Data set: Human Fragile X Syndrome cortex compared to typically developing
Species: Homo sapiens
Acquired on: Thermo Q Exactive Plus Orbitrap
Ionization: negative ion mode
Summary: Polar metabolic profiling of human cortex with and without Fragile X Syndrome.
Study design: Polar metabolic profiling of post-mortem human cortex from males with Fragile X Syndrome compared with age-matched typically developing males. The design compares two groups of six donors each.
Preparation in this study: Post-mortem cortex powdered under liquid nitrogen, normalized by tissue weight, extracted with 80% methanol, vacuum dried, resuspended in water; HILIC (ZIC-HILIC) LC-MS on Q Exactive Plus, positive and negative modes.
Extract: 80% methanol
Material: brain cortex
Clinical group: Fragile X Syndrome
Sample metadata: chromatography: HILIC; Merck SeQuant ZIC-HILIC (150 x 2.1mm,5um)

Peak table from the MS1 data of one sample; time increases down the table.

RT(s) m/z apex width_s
596 71.012 2.0e5 6
596 107.035 1.8e5 7
596 291.037 1.1e5 14
596 132.056 9.9e4 6
596 210.007 6.8e4 23
596 194.938 6.1e4 13
596 120.056 6.0e4 7
596 159.102 6.0e4 61
596 434.865 6.0e4 22
596 196.894 5.3e4 17
596 437.177 4.9e4 27
596 337.078 4.2e4 14
596 118.040 4.2e4 6
596 130.040 4.0e4 6
596 296.983 3.6e4 28
596 449.028 3.5e4 13
596 506.991 3.4e4 23
596 312.978 3.2e4 17
596 364.985 3.1e4 26
596 341.019 3.3e4 15
596 517.946 3.0e4 10
597 198.917 1.7e5 42
597 312.172 7.5e4 23
597 213.078 5.6e4 52
597 138.019 4.6e4 56
597 132.963 4.3e4 16
597 314.893 4.2e4 26
597 408.992 4.0e4 16
597 431.039 3.1e4 13
597 124.039 3.0e4 10
597 496.933 2.9e4 9
598 394.846 1.3e5 9
598 356.862 7.3e4 13
598 434.851 5.2e4 16
598 527.958 4.8e4 22
599 402.995 1.2e5 13
599 256.910 1.0e5 10
599 238.899 8.6e4 10
599 225.061 7.0e4 19
599 297.019 6.6e4 9
599 163.024 6.0e4 33
599 416.966 5.8e4 14
599 315.958 5.6e4 9
599 454.839 5.5e4 17
599 335.879 5.2e4 12
599 232.902 4.5e4 29
599 494.000 4.2e4 13
599 336.876 4.2e4 13
599 579.074 3.9e4 12
599 358.003 3.6e4 29
599 263.475 3.2e4 11
599 213.149 3.1e4 6
599 318.877 3.1e4 22
599 505.989 2.7e5 20
599 398.955 1.5e5 9
599 237.902 1.2e5 10
599 336.887 9.8e4 18
599 549.062 4.0e4 19
599 294.029 3.6e4 23
600 296.869 2.1e5 10
600 316.954 1.9e5 9
600 170.996 1.8e5 96
600 661.074 1.7e5 17
600 255.913 1.4e5 10
600 446.977 1.3e5 7
600 199.001 1.1e5 14
600 179.046 7.6e4 11
600 131.034 7.5e4 33
600 96.008 6.9e4 17
600 256.917 6.0e4 10
600 315.880 5.8e4 10
600 233.041 4.4e4 13
600 206.163 4.1e4 9
600 392.858 3.8e4 9
600 220.146 3.5e4 10
600 96.999 3.4e4 11
600 331.018 3.3e4 14
600 435.119 3.1e4 29
600 96.983 3.0e4 6
600 340.203 3.9e4 29
600 332.891 3.1e4 7
602 274.141 2.2e5 19
602 125.023 2.1e5 9
602 302.147 1.3e5 19
602 535.038 1.3e5 10
602 561.144 1.3e5 11
602 367.010 1.1e5 11
602 374.847 6.7e4 10
602 113.023 6.2e4 19
602 417.021 5.3e4 9
602 351.050 4.7e4 13
602 189.131 4.7e4 106
602 238.907 4.3e4 9
602 330.034 3.4e4 7
602 175.115 3.3e4 9
602 316.877 2.9e4 13
602 329.022 1.7e5 13
602 397.080 1.0e5 14
602 359.032 8.3e4 10
602 381.085 5.6e4 10
602 453.076 4.9e4 17
602 271.034 4.4e4 13
602 298.156 3.9e4 17
602 361.999 3.6e4 11
602 378.073 3.1e4 10
602 369.977 3.1e4 9
602 396.083 3.0e4 13
603 261.008 2.0e5 17
603 339.200 1.8e5 20
603 593.124 1.7e5 9
603 265.148 1.6e5 42
603 156.935 1.1e5 13
603 379.069 9.1e4 15
603 318.989 8.2e4 10
603 298.046 7.8e4 16
603 308.058 5.8e4 44
603 314.966 5.7e4 13
603 396.979 5.6e4 11
603 164.056 4.7e4 20
603 83.012 4.0e4 14
603 137.060 3.8e4 7
603 279.567 3.2e4 14
603 418.974 3.1e4 19
603 439.086 3.0e4 17
603 284.023 1.5e5 10
603 399.041 4.0e4 11
603 473.068 4.0e4 10
604 300.979 3.2e5 11
604 203.067 2.5e5 11
604 357.071 1.7e5 11
604 175.946 1.6e5 14
604 297.153 1.6e5 22
604 362.996 1.6e5 10
604 107.035 1.4e5 7
604 176.943 1.4e5 13
604 159.029 8.7e4 16
604 205.052 8.1e4 14
604 294.880 6.0e4 14
604 226.996 5.5e4 13
604 176.950 5.4e4 13
604 253.924 5.2e4 9
604 259.141 4.9e4 14
604 330.902 4.2e4 15
604 171.040 3.8e4 14
604 123.901 3.5e4 6
604 557.939 3.0e4 7
604 240.547 2.9e4 12
605 312.891 1.4e5 16
605 439.101 1.4e5 10
605 236.988 1.1e5 14
605 378.956 5.8e4 11
605 438.105 3.3e4 13
605 235.991 3.3e4 14
605 418.005 3.1e4 15
606 132.029 2.1e5 17
606 99.007 1.8e5 17
606 394.068 1.3e5 13
606 136.032 9.6e4 21
606 154.061 8.3e4 16
606 80.964 8.0e4 52
606 307.080 4.2e4 17
606 254.920 4.1e4 4
606 340.971 3.7e4 14
606 397.021 3.3e4 11
606 235.913 9.2e4 10
606 236.910 5.3e4 10
606 276.895 4.9e4 20
606 281.004 4.4e4 13
606 323.079 4.4e4 13
607 317.099 3.1e5 17
607 201.037 2.7e5 19
607 219.036 1.6e5 19
607 141.018 1.6e5 19
607 145.061 1.3e5 11
607 373.035 1.0e5 9
607 425.006 9.5e4 24
607 360.011 8.6e4 10
607 177.040 6.5e4 17
607 282.034 6.1e4 11
607 349.054 6.0e4 15
607 166.974 5.8e4 21
607 500.093 5.1e4 13
607 241.030 4.7e4 13
607 143.034 4.7e4 7
607 372.038 3.9e4 9
607 491.133 3.4e4 10
607 330.050 3.2e4 13
607 473.082 3.1e4 16
607 565.097 3.0e4 24
607 314.989 3.0e4 15
608 361.007 2.8e5 12
608 283.030 2.3e5 13
608 576.091 6.4e4 11
608 445.083 6.4e4 9
608 555.155 5.7e4 10
608 346.126 5.7e4 17
608 547.169 5.5e4 7
608 302.011 4.7e4 23
608 272.089 4.3e4 27
608 299.003 4.2e4 16
608 320.997 3.8e4 17
608 361.173 3.6e4 13
608 246.073 3.5e4 17
608 533.103 3.1e4 10
609 121.028 3.1e5 14
609 389.043 2.2e5 19
609 182.045 8.9e4 24
609 75.771 7.5e4 24
609 345.040 6.1e4 26
609 303.031 5.4e4 6
609 303.055 4.7e4 22
609 71.268 4.2e4 20
609 127.050 3.9e4 7
609 303.257 3.9e4 13
609 438.984 3.9e4 13
609 287.078 2.8e5 23
609 303.069 1.7e5 22
609 221.012 6.3e4 11
609 235.013 5.7e4 14
609 318.102 3.7e4 20
610 207.014 2.1e5 29
610 195.050 8.2e4 24
610 332.110 8.0e4 20
610 623.135 5.9e4 11
610 215.032 5.8e4 11
610 73.468 3.3e4 24
610 444.090 2.9e4 13
610 286.070 1.1e5 23
610 292.097 4.3e4 13
612 143.107 2.9e5 88
612 461.027 2.3e5 24
612 185.988 8.6e4 24
612 282.021 3.9e4 14
612 117.055 3.7e4 114
612 289.115 3.2e4 16
612 262.963 9.9e4 17
612 406.183 8.0e4 11
612 288.080 3.8e4 22
612 393.081 2.9e4 14
613 306.113 1.6e5 17
613 241.083 1.3e5 22
613 155.045 8.9e4 24
613 203.103 7.0e4 14
613 110.035 4.0e4 6
613 86.023 4.0e4 48
613 186.989 3.5e4 9
613 220.178 3.5e4 22
613 528.180 4.4e4 16
614 226.035 2.0e5 23
614 75.007 9.4e4 90
614 536.069 7.0e4 21
614 129.038 6.8e4 30
614 643.291 6.1e4 29
614 123.901 3.7e4 38
614 303.112 3.7e4 26
614 485.098 3.5e4 17
614 156.066 3.5e4 27
614 186.114 3.1e4 19
615 350.103 1.5e5 23
615 341.109 3.6e4 19
616 162.957 5.3e4 149
616 100.984 4.1e4 19
616 252.055 3.5e4 19
616 363.054 8.6e4 19
616 545.041 4.1e4 17
617 115.075 2.8e5 56
617 107.035 2.6e5 9
617 132.056 1.5e5 12
617 145.051 1.2e5 14
617 91.029 8.1e4 12
617 163.061 5.4e4 29
617 428.080 4.7e4 12
617 182.996 4.1e4 19
617 341.039 3.2e4 18
618 629.276 1.5e5 29
618 304.062 8.8e4 20
618 569.239 7.4e4 22
619 74.989 3.4e4 44
619 213.149 3.1e4 16
619 523.058 7.7e4 22
620 130.032 1.5e5 22
620 80.964 6.0e4 9
620 491.082 4.8e4 19
620 462.030 3.9e4 24
620 173.117 3.7e4 93
620 131.070 3.7e4 79
620 351.106 3.5e4 16
620 325.053 3.3e4 14
620 665.215 3.0e4 24
622 151.037 1.9e5 22
622 615.260 1.3e5 29
622 148.043 4.7e4 25
622 108.037 4.0e4 14
622 103.058 3.8e4 7
622 199.133 3.0e4 12
622 283.192 2.9e4 33
622 325.065 2.5e5 21
622 601.244 5.7e4 30
622 535.085 5.5e4 29
622 241.059 5.1e4 22
622 630.279 4.8e4 26
622 445.013 3.1e4 33
623 121.028 3.0e5 12
623 490.080 1.5e5 19
623 447.063 1.5e5 19
623 200.056 6.2e4 22
623 629.157 4.1e4 11
623 685.111 3.6e4 13
623 495.111 3.3e4 23
623 502.984 3.1e4 26
623 564.117 1.0e5 20
623 445.024 4.3e4 23
623 482.996 3.7e4 20
623 244.046 3.7e4 21
623 585.096 3.0e4 13
625 481.001 6.7e4 20
625 381.061 4.9e4 24
625 616.263 4.4e4 30
625 164.115 3.6e4 32
625 137.060 3.4e4 23
625 347.047 3.0e4 17
625 423.043 1.1e5 19
626 213.143 3.0e4 9
626 113.060 3.0e4 15
626 332.021 9.1e4 21
627 297.071 5.2e4 16
627 326.069 4.4e4 20
629 545.103 1.0e5 13
629 393.109 4.8e4 19
630 171.066 5.8e4 38
630 92.024 4.4e4 12
630 257.078 4.4e4 23
631 368.059 3.0e4 25
632 220.899 4.7e4 23
632 152.926 3.3e4 45
632 194.905 3.0e4 31
633 241.012 2.8e5 16
633 201.135 8.0e4 19
633 340.940 3.6e4 29
633 471.066 8.5e4 12
635 226.942 1.6e5 49
635 309.009 4.4e4 30
635 330.902 4.0e4 28
635 238.898 3.4e4 26
635 216.915 3.3e4 16
635 260.078 2.5e5 13
635 242.067 1.6e5 13
636 252.924 1.3e5 31
636 158.943 4.9e4 42
636 118.997 4.7e4 23
636 207.039 4.3e4 19
636 133.991 3.1e4 57
638 149.008 6.2e4 25
638 136.051 4.6e4 12
638 294.881 3.8e4 19
638 110.035 3.4e4 15
638 199.133 3.3e4 99
638 378.981 7.9e4 26
639 209.030 1.2e5 26
639 312.891 1.1e5 24
639 414.977 8.1e4 15
639 519.053 6.9e4 13
641 337.000 2.7e5 16
641 281.004 1.0e5 16
641 318.989 6.5e4 15
641 118.950 6.0e4 51
641 338.067 5.0e4 16
641 390.982 3.5e4 26
641 731.100 3.2e4 22
641 132.867 2.9e4 19
641 294.029 2.9e4 25
641 476.959 2.9e4 19
641 353.005 7.2e4 18
642 148.963 3.8e4 13
642 186.114 3.5e4 90
642 375.116 3.1e4 20
643 121.028 2.8e5 31
643 107.035 2.3e5 13
643 187.024 1.6e5 23
643 83.024 9.9e4 13
643 80.964 6.7e4 7
643 148.051 6.4e4 20
643 99.044 6.3e4 22
643 134.035 6.0e4 6
643 150.066 4.9e4 12
643 81.044 4.5e4 18
643 147.067 3.7e4 7
643 189.077 3.3e4 7
644 649.100 3.8e4 20
645 143.034 8.8e4 19
645 318.094 7.4e4 22
645 121.051 5.8e4 7
645 362.121 4.8e4 20
645 105.045 3.9e4 7
645 140.071 3.1e4 9
645 668.066 3.0e4 22
645 238.019 3.3e4 13
647 305.570 1.1e5 19
648 244.952 2.0e5 19
648 246.062 1.1e5 14
